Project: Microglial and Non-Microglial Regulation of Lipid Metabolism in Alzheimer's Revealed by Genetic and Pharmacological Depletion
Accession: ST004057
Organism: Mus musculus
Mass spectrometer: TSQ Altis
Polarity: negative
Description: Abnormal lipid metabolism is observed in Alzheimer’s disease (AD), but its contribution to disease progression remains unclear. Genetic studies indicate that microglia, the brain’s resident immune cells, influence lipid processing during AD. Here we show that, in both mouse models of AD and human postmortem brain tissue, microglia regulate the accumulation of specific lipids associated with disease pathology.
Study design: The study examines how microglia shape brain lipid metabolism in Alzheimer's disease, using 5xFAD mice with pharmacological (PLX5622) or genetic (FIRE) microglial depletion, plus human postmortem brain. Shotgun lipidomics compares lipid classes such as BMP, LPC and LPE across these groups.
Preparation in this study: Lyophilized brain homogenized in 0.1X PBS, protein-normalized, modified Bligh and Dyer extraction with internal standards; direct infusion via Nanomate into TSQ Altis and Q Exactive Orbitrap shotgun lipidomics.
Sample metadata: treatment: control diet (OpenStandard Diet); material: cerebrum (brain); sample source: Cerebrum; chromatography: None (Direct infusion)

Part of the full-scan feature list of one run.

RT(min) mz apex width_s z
0.05 939.9 6.0e4 6 -
0.05 814.5 6.0e4 16 -
0.05 787.7 5.9e4 21 -
0.05 991.3 4.2e4 10 -
0.07 898.0 8.5e4 6 -
0.07 816.7 8.1e4 3 -
0.07 773.7 6.3e4 18 -
0.07 674.2 5.9e4 11 -
0.08 878.5 9.3e4 22 -
0.08 850.5 8.0e4 13 -
0.08 881.5 7.7e4 9 -
0.08 852.6 7.2e4 23 -
0.08 799.0 6.8e4 6 -
0.08 875.9 6.0e4 10 -
0.08 901.7 6.0e4 11 -
0.09 848.6 8.8e4 8 -
0.09 747.2 7.7e4 16 -
0.09 807.3 7.1e4 6 -
0.09 843.6 5.3e4 4 -
0.11 764.7 9.2e4 10 -
0.11 779.8 8.1e4 8 -
0.11 830.8 6.9e4 12 -
0.11 921.4 6.5e4 18 -
0.11 819.3 6.4e4 10 -
0.11 661.3 5.8e4 13 -
0.11 965.1 5.4e4 22 -
0.11 817.2 5.3e4 6 -
0.12 688.3 8.2e4 6 -
0.12 666.6 6.9e4 21 -
0.12 724.4 6.7e4 10 -
0.12 662.9 5.7e4 6 -
0.13 728.0 9.5e4 10 -
0.13 748.0 8.4e4 7 -
0.13 716.5 8.3e4 14 -
0.13 628.4 7.8e4 23 -
0.13 944.4 7.8e4 9 -
0.13 684.8 7.6e4 8 -
0.13 695.1 6.9e4 11 -
0.13 641.3 6.6e4 10 -
0.13 783.1 6.1e4 8 -
0.13 844.1 6.1e4 6 -
0.13 853.8 6.0e4 8 -
0.13 875.2 5.7e4 16 -
0.13 958.3 5.2e4 12 -
0.13 992.1 4.5e4 11 -
0.13 971.2 4.2e4 4 -
0.15 836.3 8.6e4 6 -
0.15 682.6 7.5e4 10 -
0.15 887.6 7.5e4 19 -
0.15 918.0 7.2e4 8 -
0.15 975.4 7.1e4 7 1
0.15 652.5 7.0e4 10 -
0.15 843.2 6.9e4 6 -
0.15 778.0 6.9e4 7 -
0.15 893.0 6.1e4 13 -
0.15 642.4 5.7e4 13 -
0.15 918.7 5.7e4 10 -
0.15 982.8 5.6e4 32 -
0.15 966.0 5.4e4 7 -
0.15 889.2 5.4e4 6 -
0.16 691.2 9.0e4 6 1
0.16 760.5 7.5e4 11 -
0.16 904.2 6.4e4 12 -
0.16 669.6 6.1e4 8 -
0.16 967.1 5.5e4 9 -
0.16 995.4 4.8e4 25 -
0.16 740.0 3.6e4 3 -
0.17 687.4 9.2e4 8 -
0.17 789.9 9.2e4 7 -
0.17 882.4 8.0e4 9 -
0.17 695.8 7.4e4 24 -
0.17 815.8 6.7e4 6 -
0.17 856.0 6.0e4 10 -
0.17 937.2 5.5e4 32 -
0.17 826.2 5.3e4 10 -
0.17 970.3 5.2e4 10 1
0.17 926.9 5.1e4 5 -
0.17 827.1 4.7e4 12 -
0.19 761.9 7.7e4 3 -
0.19 626.7 7.3e4 24 -
0.19 709.6 7.1e4 20 -
0.19 731.3 6.6e4 9 -
0.19 848.0 6.2e4 7 -
0.19 934.9 6.1e4 7 -
0.19 799.5 5.4e4 4 -
0.19 968.7 5.4e4 10 -
0.19 931.5 5.2e4 10 -
0.19 997.0 4.5e4 9 -
0.20 789.2 8.8e4 6 -
0.20 780.7 8.0e4 5 -
0.20 945.3 7.6e4 10 -
0.20 720.3 7.2e4 10 -
0.20 927.4 6.4e4 7 -
0.20 703.9 6.3e4 17 -
0.20 939.8 5.8e4 17 -
0.20 865.2 5.7e4 14 -
0.20 926.4 5.6e4 12 -
0.20 898.4 5.4e4 9 -
0.20 972.3 5.2e4 12 -
0.20 943.5 5.1e4 7 -
0.21 963.5 8.5e4 7 1
0.21 658.2 8.3e4 6 -
0.21 714.1 8.0e4 17 -
0.21 907.2 6.3e4 7 -
0.21 938.1 6.2e4 6 -
0.21 947.1 5.7e4 11 -
0.21 957.2 5.7e4 10 -
0.21 666.1 5.5e4 19 -
0.21 866.8 5.0e4 11 -
0.21 706.4 4.9e4 8 -
0.23 902.6 8.1e4 11 -
0.23 687.0 8.1e4 3 -
0.23 778.9 7.8e4 10 -
0.23 605.8 7.0e4 10 -
0.23 735.8 7.0e4 22 -
0.23 962.0 6.6e4 7 1
0.24 836.5 1.1e5 36 -
0.24 926.1 7.3e4 11 -
0.24 745.8 7.1e4 7 -
0.24 759.7 6.4e4 13 -
0.24 967.5 6.4e4 10 -
0.24 955.2 6.2e4 7 -
0.24 846.6 5.9e4 10 -
0.24 897.9 4.5e4 6 -
0.25 739.8 6.5e4 13 -
0.25 696.2 6.5e4 13 -
0.25 753.0 6.3e4 17 -
0.25 797.8 6.3e4 7 -
0.25 756.4 6.2e4 6 -
0.25 721.1 6.2e4 10 -
0.25 957.9 5.7e4 6 -
0.25 874.6 5.6e4 6 -
0.25 741.2 4.9e4 15 -
0.25 955.6 4.8e4 19 -
0.25 994.9 4.8e4 18 -
0.27 863.7 8.5e4 17 -
0.27 635.8 8.5e4 11 -
0.27 743.6 8.4e4 8 -
0.27 651.9 7.4e4 18 -
0.27 677.4 7.4e4 23 -
0.27 761.5 6.8e4 22 -
0.27 719.1 6.8e4 12 -
0.27 838.9 6.1e4 5 -
0.27 646.4 5.9e4 9 -
0.27 819.6 5.8e4 16 -
0.27 911.2 5.4e4 10 -
0.27 736.8 5.3e4 9 -
0.27 938.9 5.2e4 8 -
0.27 813.0 4.5e4 6 -
0.28 767.8 9.6e4 14 -
0.28 672.3 9.5e4 10 -
0.28 677.9 8.7e4 9 -
0.28 615.8 8.4e4 9 -
0.28 702.9 8.3e4 18 -
0.28 636.5 7.4e4 14 -
0.28 822.9 7.4e4 13 -
0.28 890.7 7.3e4 6 -
0.28 665.0 7.2e4 18 -
0.28 649.2 6.4e4 10 -
0.28 966.5 5.9e4 10 -
0.28 986.1 5.8e4 7 -
0.28 990.2 5.6e4 5 -
0.28 713.4 5.2e4 4 -
0.28 815.4 4.5e4 10 -
0.28 965.6 4.1e4 6 -
0.29 608.9 1.0e5 15 -
0.29 637.1 7.6e4 6 -
0.29 816.7 7.3e4 27 -
0.29 769.6 6.6e4 14 -
0.29 676.4 6.5e4 4 -
0.29 829.0 6.0e4 17 -
0.29 857.1 5.8e4 33 -
0.29 947.9 5.6e4 13 -
0.29 916.2 5.5e4 11 -
0.29 998.8 5.3e4 6 -
0.29 981.8 4.8e4 18 -
0.31 764.4 8.3e4 15 -
0.31 600.8 7.8e4 6 -
0.31 979.9 5.1e4 5 -
0.31 804.0 4.9e4 12 -
0.32 726.5 1.2e5 12 -
0.32 776.8 9.0e4 9 -
0.32 625.3 8.5e4 10 -
0.32 792.8 8.0e4 18 -
0.32 754.3 7.1e4 7 -
0.32 752.2 6.0e4 18 -
0.32 822.2 5.8e4 14 -
0.32 864.8 5.5e4 13 -
0.32 758.9 5.2e4 11 -
0.32 919.9 5.0e4 14 -
0.33 682.8 8.3e4 5 -
0.33 826.6 7.0e4 22 -
0.33 861.9 6.7e4 18 -
0.33 986.9 6.7e4 10 -
0.33 692.0 6.2e4 6 -
0.33 992.5 6.1e4 10 1
0.33 811.1 6.0e4 10 -
0.33 944.7 5.7e4 11 -
0.33 854.0 5.0e4 24 -
0.33 989.7 4.5e4 9 1
